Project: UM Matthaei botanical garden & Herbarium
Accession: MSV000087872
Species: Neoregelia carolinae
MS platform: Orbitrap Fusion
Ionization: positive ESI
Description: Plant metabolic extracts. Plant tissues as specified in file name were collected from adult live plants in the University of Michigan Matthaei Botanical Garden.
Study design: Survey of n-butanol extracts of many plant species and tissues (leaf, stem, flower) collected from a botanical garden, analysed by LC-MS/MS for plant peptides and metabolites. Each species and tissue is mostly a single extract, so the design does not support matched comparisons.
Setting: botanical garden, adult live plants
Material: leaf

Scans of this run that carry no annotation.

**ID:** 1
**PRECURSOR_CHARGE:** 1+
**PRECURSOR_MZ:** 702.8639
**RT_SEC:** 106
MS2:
(90.9771, 81)
(158.9640, 160)
(226.9513, 999)
(294.9389, 59)
(362.9261, 180)
(430.9132, 49)

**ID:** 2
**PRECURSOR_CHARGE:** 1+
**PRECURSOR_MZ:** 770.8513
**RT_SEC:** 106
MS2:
(90.9771, 84)
(158.9639, 128)
(226.9513, 999)
(294.9374, 50)
(362.9258, 240)
(430.9128, 96)

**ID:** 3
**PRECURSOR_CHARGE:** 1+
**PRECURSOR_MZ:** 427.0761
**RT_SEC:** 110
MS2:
(158.9962, 51)
(170.9963, 86)
(177.0070, 47)
(189.0072, 100)
(201.0071, 129)
(219.0177, 108)
(231.0183, 46)
(237.0284, 66)
(243.0171, 162)
(261.0280, 999)
(265.0227, 145)
(273.0277, 109)
(279.0385, 490)
(291.0391, 165)
(321.0496, 374)
(333.0491, 62)
(351.0601, 62)
(381.0714, 41)
(427.0764, 201)

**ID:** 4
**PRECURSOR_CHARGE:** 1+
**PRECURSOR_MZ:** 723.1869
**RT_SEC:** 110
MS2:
(82.8694, 52)
(82.8740, 47)
(84.9190, 44)
(261.0285, 429)
(279.0379, 241)
(291.0380, 135)
(321.0480, 269)
(333.0475, 100)
(336.2657, 60)
(336.3009, 90)
(351.0602, 140)
(381.0704, 423)
(384.8795, 52)
(399.0805, 506)
(441.0912, 999)
(472.7311, 47)
(511.1330, 47)
(544.2511, 46)

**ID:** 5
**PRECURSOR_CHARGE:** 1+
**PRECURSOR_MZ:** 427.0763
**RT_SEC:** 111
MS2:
(158.9971, 53)
(170.9966, 149)
(189.0068, 131)
(201.0068, 111)
(219.0180, 79)
(237.0275, 59)
(243.0172, 190)
(261.0281, 999)
(265.0228, 168)
(273.0283, 83)
(279.0382, 554)
(291.0376, 232)
(321.0487, 310)
(351.0575, 64)
(399.0818, 63)
(427.0789, 169)

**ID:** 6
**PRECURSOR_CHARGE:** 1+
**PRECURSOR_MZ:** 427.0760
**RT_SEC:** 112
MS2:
(170.9973, 59)
(177.0075, 55)
(189.0073, 85)
(201.0073, 112)
(219.0184, 117)
(231.0169, 51)
(243.0174, 132)
(261.0279, 999)
(265.0222, 156)
(273.0284, 51)
(279.0383, 458)
(291.0385, 195)
(321.0497, 339)
(333.0478, 47)
(336.2575, 60)
(351.0574, 81)
(427.0759, 124)

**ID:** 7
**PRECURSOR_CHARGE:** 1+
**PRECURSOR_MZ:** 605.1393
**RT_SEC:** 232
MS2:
(54.9882, 43)
(84.0849, 51)
(289.9487, 58)
(323.0426, 87)
(337.0590, 240)
(355.0697, 324)
(365.0555, 98)
(383.0651, 228)
(485.0953, 120)
(559.1335, 999)
(595.6722, 69)

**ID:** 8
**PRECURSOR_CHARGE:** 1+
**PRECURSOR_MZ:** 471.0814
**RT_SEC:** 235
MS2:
(98.9760, 45)
(158.9962, 112)
(177.0070, 86)
(219.0178, 48)
(237.0290, 43)
(263.0945, 70)
(281.1061, 80)
(305.1053, 214)
(323.1163, 999)
(341.1273, 260)
(365.1269, 456)
(425.1478, 829)
(443.1585, 269)

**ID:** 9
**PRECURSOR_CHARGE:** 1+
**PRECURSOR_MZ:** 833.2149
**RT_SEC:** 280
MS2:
(67.8800, 55)
(104.0064, 52)
(143.1580, 61)
(144.8845, 55)
(207.0650, 999)
(303.0491, 106)
(351.1043, 107)
(606.8875, 72)
(660.7289, 67)

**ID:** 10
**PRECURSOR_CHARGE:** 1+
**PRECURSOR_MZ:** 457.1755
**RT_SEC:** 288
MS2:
(219.0176, 50)
(237.0279, 70)
(309.1374, 99)
(336.1767, 46)
(336.2136, 75)
(351.1478, 57)
(411.1684, 999)
(429.1796, 673)
(457.1773, 129)

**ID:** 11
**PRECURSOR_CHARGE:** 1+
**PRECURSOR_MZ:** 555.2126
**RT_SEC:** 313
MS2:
(77.9623, 42)
(147.8524, 41)
(309.1387, 54)
(336.1771, 93)
(336.2123, 47)
(411.1685, 999)
(429.1790, 669)
(453.1806, 54)
(495.1886, 70)
(555.2188, 383)

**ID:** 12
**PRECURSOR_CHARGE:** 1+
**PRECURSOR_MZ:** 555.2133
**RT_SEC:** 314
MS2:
(360.8187, 49)
(381.7356, 48)
(411.1687, 999)
(429.1796, 649)
(429.2348, 77)
(430.0272, 42)
(432.1779, 46)
(453.1794, 80)
(483.1888, 53)
(511.2205, 48)
(555.2168, 696)

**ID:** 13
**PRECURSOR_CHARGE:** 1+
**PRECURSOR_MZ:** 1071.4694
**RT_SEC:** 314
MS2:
(110.9669, 42)
(220.9041, 54)
(336.2646, 54)
(411.1689, 999)
(429.1790, 723)
(429.2328, 69)
(453.1796, 68)
(471.1899, 68)
(495.1895, 541)
(511.2218, 338)
(513.2017, 92)
(555.2115, 285)
(573.2195, 102)
(646.1849, 48)
(745.9196, 74)

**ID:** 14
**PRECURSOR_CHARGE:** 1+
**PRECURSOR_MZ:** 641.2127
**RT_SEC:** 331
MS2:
(393.1580, 46)
(411.1686, 694)
(411.2202, 49)
(429.1793, 556)
(453.1792, 999)
(471.1870, 144)
(495.1890, 192)
(497.1670, 47)
(537.2023, 42)
(641.2168, 164)

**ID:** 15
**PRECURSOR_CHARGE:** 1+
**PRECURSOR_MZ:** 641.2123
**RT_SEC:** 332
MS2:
(363.1444, 42)
(393.1568, 46)
(411.1689, 814)
(429.1791, 560)
(453.1794, 999)
(471.1890, 160)
(495.1880, 218)
(497.1692, 51)
(511.2256, 54)
(641.2173, 139)

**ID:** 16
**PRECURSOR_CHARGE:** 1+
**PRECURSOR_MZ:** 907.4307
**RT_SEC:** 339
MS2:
(110.0400, 50)
(137.0333, 56)
(176.1319, 59)
(207.0632, 72)
(336.1856, 89)
(336.2216, 125)
(336.2670, 81)
(336.3487, 98)
(649.5946, 73)
(746.0135, 122)
(907.4298, 999)

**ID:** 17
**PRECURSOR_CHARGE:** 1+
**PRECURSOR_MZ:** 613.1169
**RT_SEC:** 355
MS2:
(82.8777, 55)
(143.0104, 122)
(143.0284, 58)
(177.0544, 464)
(199.0367, 462)
(299.0381, 69)
(317.0491, 369)
(336.2523, 172)
(377.0472, 138)
(435.1869, 80)
(437.0688, 999)
(493.0947, 111)
(613.1180, 104)

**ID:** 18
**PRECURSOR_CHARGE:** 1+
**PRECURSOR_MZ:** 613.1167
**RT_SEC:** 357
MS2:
(143.0104, 133)
(177.0537, 351)
(199.0362, 447)
(281.0261, 78)
(299.0378, 186)
(300.8760, 70)
(317.0498, 384)
(331.8255, 76)
(336.2884, 85)
(336.3248, 131)
(377.0500, 80)
(405.2584, 67)
(437.0686, 999)
(613.1154, 103)

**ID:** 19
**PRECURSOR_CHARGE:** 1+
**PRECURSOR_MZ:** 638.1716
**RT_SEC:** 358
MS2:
(145.0283, 125)
(151.0388, 135)
(177.0545, 999)
(336.2766, 40)

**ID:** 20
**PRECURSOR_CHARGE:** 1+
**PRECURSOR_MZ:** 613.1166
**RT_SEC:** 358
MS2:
(62.0068, 49)
(81.8944, 48)
(132.1562, 62)
(143.0105, 129)
(177.0546, 220)
(199.0359, 379)
(201.9540, 55)
(221.8747, 61)
(317.0482, 314)
(336.2818, 117)
(437.0685, 999)
(473.6674, 70)
(500.5089, 63)
(533.6786, 62)
(613.1110, 98)

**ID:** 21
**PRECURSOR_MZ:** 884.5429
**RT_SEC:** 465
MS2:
(473.1982, 24)
(474.2049, 31)
(506.2326, 22)
(517.2245, 30)
(530.2296, 28)
(533.2170, 155)
(534.2217, 67)
(545.2181, 304)
(546.2222, 23)
(547.2333, 202)
(548.2363, 132)
(562.2584, 57)
(574.2181, 36)
(593.2773, 22)
(594.2742, 24)
(605.2394, 311)
(606.2465, 284)
(607.2534, 195)
(608.2581, 183)
(852.5195, 71)
(856.5447, 46)
(884.5429, 999)

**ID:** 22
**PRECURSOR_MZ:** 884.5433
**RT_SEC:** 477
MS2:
(473.1988, 31)
(474.2040, 37)
(506.2312, 20)
(517.2216, 31)
(530.2321, 27)
(533.2166, 156)
(534.2226, 77)
(545.2183, 309)
(546.2224, 33)
(547.2336, 158)
(548.2372, 82)
(562.2565, 72)
(574.2230, 34)
(593.2739, 34)
(594.2796, 37)
(605.2386, 320)
(606.2457, 260)
(607.2542, 137)
(608.2580, 128)
(852.5170, 64)
(856.5480, 23)
(884.5432, 999)

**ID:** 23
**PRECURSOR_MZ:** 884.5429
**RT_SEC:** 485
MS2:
(473.1974, 28)
(474.2052, 27)
(506.2299, 25)
(517.2224, 32)
(530.2295, 20)
(533.2169, 154)
(534.2231, 75)
(545.2181, 295)
(546.2224, 21)
(547.2333, 153)
(548.2371, 100)
(562.2570, 56)
(574.2230, 45)
(593.2764, 32)
(594.2765, 38)
(605.2389, 318)
(606.2461, 252)
(607.2535, 148)
(608.2585, 146)
(852.5212, 55)
(856.5396, 29)
(884.5431, 999)

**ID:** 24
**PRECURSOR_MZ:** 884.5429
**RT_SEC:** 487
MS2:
(473.1965, 26)
(474.2042, 30)
(506.2330, 29)
(517.2233, 36)
(530.2307, 22)
(533.2164, 162)
(534.2226, 71)
(545.2184, 305)
(546.2239, 27)
(547.2335, 165)
(548.2358, 69)
(562.2563, 62)
(574.2202, 38)
(593.2725, 32)
(594.2803, 33)
(605.2391, 310)
(606.2463, 259)
(607.2540, 123)
(608.2588, 96)
(852.5164, 67)
(856.5465, 21)
(884.5430, 999)

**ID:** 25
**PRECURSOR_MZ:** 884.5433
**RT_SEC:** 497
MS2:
(473.1966, 22)
(474.2069, 25)
(506.2308, 26)
(517.2233, 27)
(530.2290, 22)
(533.2168, 158)
(534.2244, 76)
(545.2180, 307)
(546.2266, 24)
(547.2336, 139)
(548.2380, 67)
(562.2562, 65)
(574.2212, 38)
(593.2761, 27)
(594.2771, 27)
(605.2393, 316)
(606.2468, 244)
(607.2530, 112)
(608.2576, 82)
(852.5192, 71)
(856.5425, 21)
(884.5443, 999)

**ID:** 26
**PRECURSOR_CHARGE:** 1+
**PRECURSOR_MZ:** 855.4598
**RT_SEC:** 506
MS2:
(182.9970, 35)
(264.9689, 93)
(282.9790, 302)
(300.9893, 221)
(305.9954, 35)
(313.2732, 135)
(317.1783, 92)
(335.2567, 124)
(341.0208, 37)
(359.0316, 45)
(577.2349, 856)
(595.2452, 211)
(599.2191, 798)
(617.2269, 125)
(618.2620, 52)
(855.4586, 999)
